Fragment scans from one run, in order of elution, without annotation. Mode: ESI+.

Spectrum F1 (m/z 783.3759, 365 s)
'541.3131': 98, '663.3398': 207, '688.5898': 113, '721.3817': 246, '722.3696': 102, '723.3618': 152,
'779.3951': 102, '779.5087': 107, '781.4001': 478, '783.3824': 1000

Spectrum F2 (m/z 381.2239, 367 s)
'77.0066': 46, '171.0129': 81, '217.0983': 44, '261.1785': 56, '321.2063': 111, '341.2073': 149,
'359.2177': 49, '362.2555': 48, '379.2457': 79, '381.2273': 1000

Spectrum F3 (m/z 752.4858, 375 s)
'89.0607': 18, '133.0854': 18, '227.2015': 26, '228.2024': 28, '551.3041': 31, '748.5383': 18,
'749.4515': 90, '749.9498': 81, '750.4525': 50, '752.4860': 1000

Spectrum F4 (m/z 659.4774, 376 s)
'89.0602': 60, '133.0867': 71, '177.1128': 34, '227.2010': 1000, '228.2048': 155, '641.4473': 109,
'642.4524': 36, '659.4777': 192

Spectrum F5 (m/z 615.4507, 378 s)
'89.0601': 42, '133.0864': 54, '177.1133': 39, '227.2009': 1000, '228.2043': 162, '597.4210': 201,
'598.4253': 70, '615.4503': 230

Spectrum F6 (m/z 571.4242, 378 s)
'89.0600': 35, '133.0858': 41, '227.2009': 1000, '228.2041': 165, '553.3939': 171, '554.3972': 57,
'571.4253': 112

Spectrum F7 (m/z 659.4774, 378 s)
'89.0600': 57, '133.0869': 71, '177.1127': 31, '227.2010': 1000, '228.2043': 153, '641.4466': 113,
'642.4515': 40, '659.4774': 195

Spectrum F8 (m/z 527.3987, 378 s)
'89.0602': 34, '133.0867': 32, '227.2007': 1000, '228.2042': 162, '509.3685': 169, '510.3701': 54,
'527.3997': 59

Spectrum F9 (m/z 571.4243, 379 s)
'89.0602': 35, '133.0859': 41, '227.2010': 1000, '228.2047': 140, '553.3948': 178, '554.3986': 53,
'571.4255': 111

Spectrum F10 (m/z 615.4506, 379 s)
'89.0604': 44, '133.0865': 56, '227.2010': 1000, '228.2043': 154, '597.4204': 152, '598.4252': 58,
'615.4515': 173

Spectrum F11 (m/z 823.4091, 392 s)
'133.0867': 163, '463.2881': 103, '523.2996': 138, '643.3397': 115, '764.3937': 149, '765.3936': 128,
'820.6002': 184, '821.4402': 104, '821.5486': 109, '823.4103': 1000

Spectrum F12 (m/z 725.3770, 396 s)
'425.2631': 107, '485.2859': 155, '543.3203': 91, '545.3121': 104, '605.3310': 205, '663.3727': 70,
'665.3494': 325, '666.3561': 115, '723.3903': 295, '725.3713': 1000

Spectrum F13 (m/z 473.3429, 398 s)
'95.0869': 54, '107.0867': 56, '117.0928': 123, '161.1288': 47, '163.1517': 64, '231.2150': 42,
'233.2311': 64, '251.0491': 44, '471.3033': 60, '473.3455': 1000

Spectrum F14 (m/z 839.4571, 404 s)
'89.0595': 166, '291.2299': 133, '479.3094': 97, '599.3600': 121, '659.3788': 186, '719.3871': 167,
'777.4285': 174, '779.4227': 160, '836.4331': 134, '837.4611': 1000

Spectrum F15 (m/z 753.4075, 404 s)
'513.3235': 75, '573.3353': 163, '633.3591': 84, '691.3991': 97, '693.3895': 284, '749.4587': 178,
'750.4751': 191, '751.4219': 369, '751.4999': 158, '753.4021': 1000

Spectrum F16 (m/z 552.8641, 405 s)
'89.0611': 260, '113.0593': 186, '227.2012': 560, '231.2098': 412, '255.2304': 1000, '493.2781': 183,
'549.3344': 235, '550.3304': 337, '551.2603': 322, '551.3192': 331

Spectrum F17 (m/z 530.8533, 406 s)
'81.0697': 86, '133.0875': 240, '137.1273': 107, '193.1122': 95, '255.2308': 1000, '256.2354': 181,
'522.3405': 185, '522.8387': 162, '528.4388': 109, '529.3414': 387

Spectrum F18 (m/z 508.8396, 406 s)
'133.0861': 234, '177.1132': 116, '227.1997': 92, '255.2340': 1000, '256.2381': 133, '500.3244': 93,
'506.2883': 81, '506.3260': 94, '507.2928': 428, '508.8357': 111

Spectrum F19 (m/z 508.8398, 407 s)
'89.0583': 105, '177.1132': 105, '210.1200': 96, '211.2067': 97, '227.1997': 278, '255.2323': 1000,
'256.2358': 253, '327.2059': 80, '507.2944': 204, '508.8468': 71

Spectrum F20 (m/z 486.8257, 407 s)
'89.0604': 121, '166.0886': 63, '177.1063': 79, '178.0170': 50, '188.1061': 77, '211.2036': 138,
'255.2325': 1000, '256.2324': 193, '485.2717': 86, '485.3032': 155

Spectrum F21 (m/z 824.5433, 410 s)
'255.2328': 43, '256.2369': 38, '257.2391': 15, '595.3279': 33, '820.5866': 29, '821.5910': 13,
'824.5427': 1000

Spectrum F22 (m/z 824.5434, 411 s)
'255.2315': 51, '256.2351': 29, '257.2361': 17, '595.3265': 30, '820.5823': 29, '824.5437': 1000

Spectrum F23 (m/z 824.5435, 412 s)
'255.2346': 33, '256.2334': 29, '257.2388': 12, '595.3306': 21, '820.5966': 24, '821.5940': 15,
'824.5424': 1000

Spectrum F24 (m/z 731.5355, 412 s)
'89.0603': 44, '133.0859': 67, '177.1124': 34, '255.2325': 1000, '256.2361': 164, '713.5034': 69,
'731.5369': 180

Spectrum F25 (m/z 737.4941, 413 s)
'735.4877': 1000, '737.4937': 103

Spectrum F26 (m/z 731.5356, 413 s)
'89.0606': 66, '133.0860': 58, '255.2324': 1000, '256.2360': 162, '713.5048': 61, '731.5349': 207

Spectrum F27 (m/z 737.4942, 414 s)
'735.4885': 1000, '737.4945': 107

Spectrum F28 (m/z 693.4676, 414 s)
'691.4613': 1000, '693.4653': 103

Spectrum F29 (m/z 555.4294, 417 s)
'255.2322': 1000, '256.2357': 162, '537.3991': 161, '538.4011': 42, '555.4307': 63

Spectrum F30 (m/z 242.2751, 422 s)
'85.1027': 451, '181.1258': 549, '199.1304': 353, '219.2429': 1000, '225.1119': 373

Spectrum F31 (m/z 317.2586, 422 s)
'85.1024': 206, '111.1203': 93, '127.0657': 70, '191.0168': 83, '211.2059': 193, '255.1977': 153,
'255.2300': 1000, '256.2322': 243, '311.9341': 75, '315.2049': 120

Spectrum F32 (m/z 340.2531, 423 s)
'101.0810': 265, '135.0283': 385, '211.1642': 277, '265.2544': 410, '268.3239': 301, '281.2483': 265,
'281.2799': 289, '306.0904': 277, '338.3400': 325, '340.2483': 1000

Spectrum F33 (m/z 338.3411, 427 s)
'81.0736': 161, '125.0932': 106, '136.1197': 110, '167.1531': 125, '184.2038': 114, '276.2767': 132,
'295.1259': 139, '303.3006': 117, '321.3131': 168, '338.3454': 1000

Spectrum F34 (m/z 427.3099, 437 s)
'103.0812': 644, '125.1327': 559, '146.0815': 593, '149.1332': 695, '175.1090': 542, '323.2682': 831,
'341.2149': 847, '413.3472': 559, '425.2950': 1000, '425.3720': 712

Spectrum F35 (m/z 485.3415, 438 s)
'84.0485': 129, '123.1192': 106, '124.0866': 161, '145.1060': 106, '234.1306': 100, '245.0812': 113,
'300.8059': 100, '305.3559': 145, '482.2568': 116, '485.3407': 1000

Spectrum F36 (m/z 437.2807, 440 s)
'98.9845': 1000, '99.0846': 149, '109.1007': 85, '148.0763': 106, '227.2046': 88, '269.2451': 131,
'377.2699': 519, '390.2483': 119, '435.1964': 100, '435.3103': 620

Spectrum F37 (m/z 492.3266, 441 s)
'89.0599': 256, '91.0531': 97, '133.0806': 103, '135.1210': 94, '195.1200': 115, '264.1900': 109,
'264.2708': 106, '267.2730': 97, '283.2670': 1000, '284.2655': 221

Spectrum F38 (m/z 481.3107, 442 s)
'85.1022': 34, '89.0603': 142, '133.0854': 163, '177.1135': 97, '221.1388': 49, '239.2377': 49,
'283.2635': 619, '284.2652': 134, '479.3353': 107, '481.3086': 1000

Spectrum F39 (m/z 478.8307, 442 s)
'89.0577': 101, '95.0872': 40, '121.1003': 41, '123.1143': 48, '133.0884': 43, '177.1118': 59,
'283.2641': 1000, '284.2667': 117, '346.1833': 54, '477.3279': 42

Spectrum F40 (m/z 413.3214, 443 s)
'105.0502': 46, '149.1330': 104, '190.1664': 54, '229.1962': 60, '282.1998': 60, '307.2571': 57,
'355.2787': 50, '411.3047': 76, '411.3751': 50, '413.3237': 1000

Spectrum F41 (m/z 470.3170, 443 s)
'109.0992': 59, '123.1142': 78, '133.0862': 86, '143.0184': 44, '144.0776': 87, '283.2637': 1000,
'284.2631': 278, '377.2125': 44, '447.3170': 48, '470.3165': 122

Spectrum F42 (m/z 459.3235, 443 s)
'85.1000': 90, '89.0612': 234, '133.0853': 244, '142.0926': 55, '177.1121': 144, '243.0680': 58,
'265.1615': 74, '283.2649': 1000, '284.2659': 294, '457.3507': 469

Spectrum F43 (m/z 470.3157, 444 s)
'85.0949': 81, '89.0614': 157, '133.1075': 88, '230.0919': 91, '267.1526': 86, '283.2671': 1000,
'284.2687': 212, '377.2176': 129, '467.3063': 91, '470.3171': 282

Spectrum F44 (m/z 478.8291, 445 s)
'89.0539': 91, '98.9845': 121, '133.0661': 54, '133.0896': 64, '177.1105': 87, '221.1388': 94,
'239.2370': 59, '255.2231': 59, '283.2640': 1000, '284.2772': 117

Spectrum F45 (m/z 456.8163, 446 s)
'85.1031': 133, '89.0618': 293, '99.0803': 128, '133.0509': 188, '133.0837': 243, '145.1028': 138,
'219.1231': 128, '239.2328': 234, '283.2659': 1000, '284.2656': 142

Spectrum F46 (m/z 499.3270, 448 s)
'87.0440': 121, '89.0605': 95, '133.0859': 86, '163.1456': 77, '261.2516': 105, '283.2617': 73,
'381.3053': 75, '497.2278': 66, '497.3412': 86, '499.3233': 1000

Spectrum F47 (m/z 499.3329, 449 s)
'95.0867': 639, '133.0868': 814, '185.1302': 349, '283.2646': 372, '309.2935': 430, '311.3096': 453,
'476.3914': 349, '496.3381': 582, '496.4313': 384, '497.3444': 1000

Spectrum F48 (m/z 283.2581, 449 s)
'81.0710': 509, '85.0939': 351, '89.0627': 1000, '150.1265': 316, '159.1191': 474, '161.0969': 404,
'186.1439': 544, '240.8794': 438, '252.1288': 421, '261.8931': 386

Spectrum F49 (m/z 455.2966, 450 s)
'126.0702': 82, '137.1322': 73, '177.1683': 58, '243.2175': 58, '251.2078': 103, '283.2610': 58,
'409.2660': 91, '412.8135': 82, '452.3054': 79, '455.2947': 1000

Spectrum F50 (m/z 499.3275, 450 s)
'80.0548': 81, '133.0879': 155, '155.1019': 127, '156.0783': 70, '203.1266': 89, '261.2622': 105,
'323.2529': 76, '441.3256': 74, '496.3344': 81, '499.3289': 1000

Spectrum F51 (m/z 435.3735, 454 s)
'96.0896': 89, '98.9842': 1000, '113.0600': 86, '116.9949': 92, '155.0950': 108, '261.2339': 115,
'267.0995': 89, '267.1805': 255, '304.9597': 118, '411.2747': 108

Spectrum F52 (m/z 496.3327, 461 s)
'117.0940': 77, '133.0863': 66, '175.1349': 47, '177.1209': 44, '283.2638': 1000, '284.2658': 300,
'477.3725': 229, '478.3872': 70, '494.4119': 57, '496.3314': 401

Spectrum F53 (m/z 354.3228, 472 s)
'99.0615': 90, '111.1169': 76, '113.0775': 124, '125.1371': 143, '136.1167': 78, '147.0878': 83,
'331.3014': 1000, '332.3037': 247, '338.9147': 69, '354.3189': 437

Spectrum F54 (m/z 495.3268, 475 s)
'89.0604': 245, '98.9830': 38, '124.0819': 38, '133.0856': 199, '177.1174': 79, '311.2938': 821,
'312.3001': 134, '313.2997': 45, '493.3481': 76, '495.3232': 1000

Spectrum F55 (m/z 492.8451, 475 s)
'89.0612': 174, '95.0839': 68, '133.0845': 185, '155.0963': 99, '177.1127': 104, '267.2583': 70,
'298.2749': 80, '311.2955': 1000, '312.2940': 87, '313.3013': 73

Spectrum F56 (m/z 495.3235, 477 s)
'89.0604': 90, '133.0871': 136, '175.0993': 22, '177.1104': 52, '221.1450': 22, '267.2681': 49,
'311.2939': 494, '312.3002': 80, '313.2992': 30, '495.3239': 1000

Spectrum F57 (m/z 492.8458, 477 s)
'80.0565': 58, '89.0599': 311, '97.1032': 56, '133.0853': 206, '221.1395': 75, '292.3030': 58,
'297.2758': 66, '309.2824': 59, '311.2954': 1000, '312.2966': 140

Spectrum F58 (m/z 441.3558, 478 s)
'81.0705': 42, '83.0892': 56, '164.9885': 46, '166.1670': 65, '173.1290': 46, '311.2896': 68,
'326.3134': 63, '395.0807': 67, '439.5075': 103, '441.3529': 1000

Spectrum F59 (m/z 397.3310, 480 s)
'153.1315': 112, '171.1153': 62, '202.8589': 125, '214.1645': 103, '233.1874': 75, '261.1701': 75,
'326.2715': 81, '395.2273': 59, '395.3664': 75, '397.3252': 1000

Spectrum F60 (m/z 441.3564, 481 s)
'87.0451': 80, '252.8228': 113, '311.2971': 236, '323.2416': 87, '400.0256': 80, '423.3703': 93,
'426.3405': 77, '439.2278': 98, '439.3477': 129, '441.3526': 1000

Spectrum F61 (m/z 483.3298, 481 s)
'115.1083': 59, '125.1336': 59, '133.0843': 70, '242.2799': 61, '313.2708': 100, '387.2667': 73,
'463.3914': 127, '480.5602': 79, '481.3575': 224, '483.3326': 1000

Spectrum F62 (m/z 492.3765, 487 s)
'85.1078': 96, '133.0845': 115, '250.8035': 74, '283.2666': 113, '284.2625': 66, '311.2948': 1000,
'312.2984': 287, '369.3076': 92, '457.3391': 66, '489.3245': 66

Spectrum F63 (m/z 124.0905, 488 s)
'107.9734': 32, '124.0869': 1000

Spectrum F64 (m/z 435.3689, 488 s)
'87.0443': 40, '98.9854': 1000, '100.0748': 62, '116.9942': 38, '123.1175': 68, '267.1731': 57,
'355.2592': 53, '379.1802': 57, '413.2240': 40, '435.3629': 106

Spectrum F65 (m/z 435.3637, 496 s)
'98.9844': 1000, '116.9936': 52, '267.1636': 68, '297.1874': 38, '311.2942': 552, '312.3004': 101,
'417.3449': 48, '433.3044': 52

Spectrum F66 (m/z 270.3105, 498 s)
'193.5851': 116, '270.3143': 1000

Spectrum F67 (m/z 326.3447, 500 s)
'81.0673': 98, '88.0752': 89, '102.0913': 86, '158.9660': 73, '161.0580': 76, '177.1670': 76,
'243.8808': 76, '289.2921': 95, '324.2548': 86, '326.3405': 1000

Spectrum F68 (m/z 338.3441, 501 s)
'86.0619': 833, '100.0783': 854, '111.0796': 583, '121.1012': 770, '135.1163': 625, '163.1453': 562,
'184.1625': 1000, '200.1976': 583, '298.3229': 708, '321.3138': 916

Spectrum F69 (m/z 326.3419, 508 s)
'95.0869': 124, '259.0539': 69, '265.1355': 62, '282.3178': 103, '284.2931': 573, '285.2964': 315,
'286.1759': 67, '324.2005': 64, '324.3371': 167, '326.3386': 1000

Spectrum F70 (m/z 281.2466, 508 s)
'84.0797': 512, '99.0800': 488, '111.0800': 463, '122.0694': 708, '123.1068': 1000, '189.8547': 780,
'211.2421': 561, '233.9509': 976, '242.2753': 829, '266.2872': 951

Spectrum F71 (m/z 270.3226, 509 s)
'93.0655': 515, '118.0587': 879, '158.1506': 515, '195.1421': 1000, '230.1442': 606

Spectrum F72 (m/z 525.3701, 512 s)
'99.0791': 412, '101.0557': 659, '186.8938': 647, '232.1726': 353, '283.3171': 341, '305.6910': 506,
'345.3513': 388, '382.2603': 341, '522.5980': 1000, '523.5988': 812

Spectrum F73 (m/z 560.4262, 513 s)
'86.0601': 132, '99.0872': 81, '115.1115': 184, '117.0903': 250, '173.1526': 96, '175.1310': 141,
'233.1787': 87, '311.2974': 97, '557.4367': 1000, '558.4445': 503

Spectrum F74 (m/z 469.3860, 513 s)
'144.0755': 26, '232.1773': 25, '248.0975': 25, '332.0893': 26, '452.4204': 30, '466.4886': 46,
'466.5386': 134, '467.3351': 310, '467.5451': 34, '469.3889': 1000

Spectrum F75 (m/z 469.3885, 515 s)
'162.9045': 49, '163.1132': 47, '366.3790': 45, '381.3300': 45, '466.3529': 47, '466.5318': 410,
'467.3350': 109, '467.5064': 62, '467.5457': 66, '469.3856': 1000

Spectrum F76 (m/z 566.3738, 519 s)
'87.0421': 205, '227.2016': 1000, '228.2008': 221, '282.2798': 591, '283.2621': 208, '310.3119': 242,
'311.3026': 265, '327.3416': 185, '564.5358': 198, '566.3735': 926

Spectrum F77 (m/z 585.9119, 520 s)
'81.0323': 245, '86.0575': 344, '117.0566': 234, '172.1188': 238, '175.1307': 289, '177.1176': 227,
'227.1992': 1000, '229.2052': 201, '231.1709': 194, '233.1777': 212

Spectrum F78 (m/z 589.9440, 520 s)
'115.1099': 154, '117.0905': 319, '175.1309': 216, '227.1936': 135, '233.1726': 151, '310.3127': 674,
'311.3116': 188, '339.3241': 227, '587.4108': 117, '588.3842': 1000

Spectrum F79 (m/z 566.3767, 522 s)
'227.2045': 285, '282.2795': 351, '283.2615': 199, '283.2890': 139, '299.3004': 136, '309.3264': 301,
'310.3080': 269, '311.3188': 174, '552.0581': 136, '566.3698': 1000

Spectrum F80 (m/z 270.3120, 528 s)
'99.1242': 114, '144.1381': 51, '151.1482': 75, '156.0105': 41, '223.1630': 46, '254.1410': 46,
'270.3152': 1000

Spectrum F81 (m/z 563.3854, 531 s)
'151.1442': 135, '233.1741': 143, '282.2797': 584, '299.3061': 250, '310.3197': 494, '417.3762': 132,
'560.4033': 239, '560.4827': 132, '561.3230': 1000, '561.4896': 177

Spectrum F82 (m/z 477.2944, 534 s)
'98.9840': 1000, '116.9993': 68, '117.0957': 73, '253.0407': 56, '292.2356': 52, '307.1212': 61,
'309.1062': 61, '365.1753': 106, '435.3611': 263, '436.3696': 65

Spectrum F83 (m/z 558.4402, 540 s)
'87.0452': 500, '89.0589': 266, '109.1043': 186, '117.0895': 420, '124.0884': 1000, '156.0970': 266,
'175.1481': 239, '186.1237': 372, '474.9542': 213, '515.3208': 245

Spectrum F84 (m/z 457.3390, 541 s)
'98.9867': 63, '153.0549': 56, '177.0723': 101, '186.0233': 56, '256.2829': 88, '399.1502': 56,
'411.2644': 53, '437.2207': 63, '454.5089': 56, '457.3383': 1000

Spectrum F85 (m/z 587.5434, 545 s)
'87.0447': 70, '175.1333': 54, '186.1246': 101, '255.2318': 48, '546.0413': 60, '558.0275': 84,
'584.3961': 54, '585.4015': 73, '585.4684': 102, '587.5485': 1000

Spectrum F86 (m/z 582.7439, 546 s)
'87.0468': 214, '117.0908': 608, '175.1335': 294, '186.1260': 306, '273.1797': 283, '282.2826': 217,
'580.2470': 217, '580.3914': 869, '580.5467': 274, '580.8916': 1000

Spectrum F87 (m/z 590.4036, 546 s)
'101.0616': 66, '186.1222': 89, '255.2381': 77, '286.8692': 80, '310.3110': 112, '543.3334': 71,
'587.4222': 137, '587.5492': 1000, '588.5553': 459, '590.4010': 260

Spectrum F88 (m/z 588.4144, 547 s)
'175.1296': 737, '215.1480': 881, '233.1725': 789, '247.8327': 961, '349.2503': 658, '380.2427': 1000,
'438.8065': 553, '474.2190': 553, '531.2335': 579, '588.4143': 553

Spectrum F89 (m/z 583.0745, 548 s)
'81.0321': 187, '117.0926': 387, '215.1459': 351, '244.1680': 265, '247.8327': 226, '282.2771': 281,
'579.5425': 220, '580.3870': 1000, '580.8853': 421, '581.3873': 212

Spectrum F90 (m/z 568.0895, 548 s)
'281.2963': 160, '282.2794': 955, '283.2821': 210, '299.3053': 187, '309.3281': 188, '310.3121': 1000,
'311.3132': 254, '327.3381': 202, '565.5687': 992, '566.5685': 419

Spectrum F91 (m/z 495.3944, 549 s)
'87.0451': 96, '98.9844': 1000, '182.9692': 67, '297.1594': 67, '435.3632': 187, '449.8386': 74,
'453.3271': 61, '457.3347': 112, '475.2625': 63, '481.2707': 67

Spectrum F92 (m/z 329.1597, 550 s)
'139.1486': 47, '167.1538': 86, '180.9203': 54, '186.2186': 51, '194.0910': 51, '275.2363': 51,
'283.1585': 54, '302.9927': 51, '327.2127': 180, '329.1575': 1000

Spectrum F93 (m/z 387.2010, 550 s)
'128.1086': 58, '198.2364': 82, '226.2290': 68, '325.2903': 56, '329.3268': 60, '341.1910': 82,
'341.8432': 47, '385.2584': 208, '385.2876': 95, '387.2024': 1000

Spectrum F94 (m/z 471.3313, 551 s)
'147.1208': 64, '171.0109': 70, '177.1689': 73, '272.0308': 90, '291.2193': 64, '323.2603': 58,
'379.1605': 67, '425.3207': 67, '469.2812': 70, '471.3299': 1000

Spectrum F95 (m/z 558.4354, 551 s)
'87.0424': 158, '124.0857': 1000, '227.2003': 82, '266.2867': 109, '272.2559': 120, '320.2570': 79,
'521.4291': 94, '540.3510': 91, '556.3628': 155, '556.4003': 173

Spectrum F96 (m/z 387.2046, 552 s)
'132.0975': 90, '264.0716': 71, '321.1330': 71, '321.3219': 96, '329.3223': 116, '341.1900': 175,
'343.2247': 88, '371.2151': 90, '385.2529': 104, '387.1992': 1000

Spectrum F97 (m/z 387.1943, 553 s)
'90.9780': 68, '339.3516': 175, '340.3580': 110, '341.1870': 185, '371.2277': 91, '385.2589': 299,
'385.2996': 159, '385.3360': 78, '385.3635': 107, '387.1983': 1000

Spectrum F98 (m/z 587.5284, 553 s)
'117.0923': 1000, '186.1237': 450, '233.1771': 272, '265.1911': 173, '352.2498': 208, '389.2429': 188,
'583.4394': 242, '584.3974': 188, '584.4552': 470, '585.4482': 297

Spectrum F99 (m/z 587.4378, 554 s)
'99.0811': 656, '115.0776': 677, '117.0894': 1000, '137.1057': 355, '310.2888': 355, '334.2454': 398,
'447.2994': 355, '475.1973': 355, '584.4453': 376, '584.4767': 688

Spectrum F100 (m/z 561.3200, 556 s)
'124.0876': 163, '227.1994': 119, '281.2965': 141, '282.2794': 944, '299.3041': 112, '309.3266': 137,
'310.3118': 1000, '559.3802': 368, '559.5081': 127, '561.3231': 487

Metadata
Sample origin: Homo sapiens
Acquired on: maXis impact HD
Study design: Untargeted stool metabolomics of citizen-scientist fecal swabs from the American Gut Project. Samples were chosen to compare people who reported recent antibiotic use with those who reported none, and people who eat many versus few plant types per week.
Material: stool (fecal swab)
Method: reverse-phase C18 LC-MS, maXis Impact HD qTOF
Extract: 90% ethanol-water
Dataset: American Gut Phase 1 - Metabolomics
